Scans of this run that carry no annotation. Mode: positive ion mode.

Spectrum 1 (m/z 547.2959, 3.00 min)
Mass & RelativeIntensity \\
89.0558 & 14.9 \\
133.0826 & 23.2 \\
177.1086 & 11.2 \\
233.0772 & 9.5 \\
337.1031 & 53.8 \\
437.2433 & 8.3 \\
481.2630 & 12.3 \\
545.2846 & 66.4 \\
545.6209 & 22.5 \\
547.2956 & 100.0 \\

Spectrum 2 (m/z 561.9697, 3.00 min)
Mass & RelativeIntensity \\
89.0565 & 24.3 \\
133.0842 & 30.4 \\
177.1095 & 9.2 \\
393.1955 & 7.3 \\
448.7545 & 7.4 \\
525.2938 & 7.4 \\
547.6364 & 10.7 \\
559.9646 & 60.3 \\
560.2906 & 20.5 \\
561.9697 & 100.0 \\

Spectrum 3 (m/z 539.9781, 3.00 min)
Mass & RelativeIntensity \\
87.0398 & 14.2 \\
89.0543 & 83.4 \\
133.0815 & 100.0 \\
157.0861 & 16.8 \\
177.1083 & 30.5 \\
243.1254 & 15.2 \\
283.1790 & 16.8 \\
415.2619 & 14.7 \\
419.2238 & 18.2 \\
537.2935 & 16.0 \\

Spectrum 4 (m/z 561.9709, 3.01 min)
Mass & RelativeIntensity \\
89.0554 & 30.8 \\
133.0835 & 40.2 \\
134.0881 & 12.4 \\
331.1631 & 10.6 \\
371.1995 & 11.0 \\
525.2689 & 10.3 \\
559.2325 & 12.1 \\
559.9677 & 68.3 \\
560.2979 & 44.0 \\
561.9699 & 100.0 \\

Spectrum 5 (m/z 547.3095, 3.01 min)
Mass & RelativeIntensity \\
89.0577 & 36.3 \\
133.0829 & 20.2 \\
177.1073 & 12.0 \\
233.0702 & 29.2 \\
337.1043 & 100.0 \\
338.1116 & 24.6 \\
349.1921 & 11.7 \\
486.9117 & 12.6 \\
545.2927 & 22.4 \\
545.6171 & 24.0 \\

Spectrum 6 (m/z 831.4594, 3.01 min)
Mass & RelativeIntensity \\
87.0458 & 8.4 \\
180.1008 & 10.9 \\
185.1156 & 7.0 \\
221.1379 & 7.2 \\
371.2124 & 7.2 \\
464.2596 & 11.7 \\
673.3696 & 7.2 \\
828.9698 & 10.0 \\
829.4614 & 13.3 \\
831.4536 & 100.0 \\

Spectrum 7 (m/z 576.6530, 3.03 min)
Mass & RelativeIntensity \\
133.0843 & 48.4 \\
164.0830 & 27.1 \\
217.1043 & 40.0 \\
365.1385 & 40.0 \\
461.4694 & 24.5 \\
486.7066 & 28.4 \\
525.2873 & 35.5 \\
569.3188 & 40.0 \\
574.6395 & 98.1 \\
574.9766 & 100.0 \\

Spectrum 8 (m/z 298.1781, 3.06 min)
Mass & RelativeIntensity \\
83.0805 & 31.7 \\
126.0870 & 100.0 \\
127.0891 & 14.3 \\
166.0838 & 34.6 \\
180.0998 & 15.3 \\
198.1167 & 21.7 \\
268.1805 & 15.0 \\
271.1385 & 18.4 \\
285.1588 & 12.9 \\
298.1772 & 48.2 \\

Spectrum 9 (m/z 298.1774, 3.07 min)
Mass & RelativeIntensity \\
83.0798 & 29.2 \\
83.1012 & 6.1 \\
126.0881 & 100.0 \\
127.0905 & 13.8 \\
166.0910 & 5.8 \\
180.0979 & 6.2 \\
194.0626 & 6.2 \\
251.1209 & 6.2 \\
285.1624 & 8.5 \\
298.1795 & 49.8 \\

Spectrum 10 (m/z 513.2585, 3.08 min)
Mass & RelativeIntensity \\
126.0873 & 11.8 \\
161.0562 & 3.8 \\
320.1752 & 4.2 \\
388.1047 & 6.3 \\
388.1758 & 100.0 \\
389.1815 & 29.5 \\
390.1760 & 4.2 \\
510.3603 & 7.7 \\
511.3192 & 4.1 \\
513.2574 & 57.4 \\

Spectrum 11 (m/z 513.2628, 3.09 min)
Mass & RelativeIntensity \\
126.0859 & 7.2 \\
180.1065 & 8.3 \\
233.0692 & 4.5 \\
351.1977 & 4.5 \\
388.1752 & 73.0 \\
389.1819 & 21.0 \\
482.1741 & 4.9 \\
510.3426 & 5.9 \\
511.2515 & 8.8 \\
513.2617 & 100.0 \\

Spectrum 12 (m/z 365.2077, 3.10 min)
Mass & RelativeIntensity \\
126.0896 & 20.3 \\
180.1075 & 26.8 \\
195.1015 & 20.3 \\
201.0795 & 22.5 \\
220.0919 & 52.2 \\
240.0614 & 24.7 \\
240.1223 & 100.0 \\
241.1260 & 56.5 \\
242.1115 & 21.7 \\
347.2105 & 31.9 \\

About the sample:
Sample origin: Homo sapiens
Instrument: maXis
Study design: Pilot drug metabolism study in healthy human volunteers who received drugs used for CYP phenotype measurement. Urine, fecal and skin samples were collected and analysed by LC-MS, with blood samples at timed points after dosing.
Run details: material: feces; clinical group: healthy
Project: DrugMetabolism
Tags: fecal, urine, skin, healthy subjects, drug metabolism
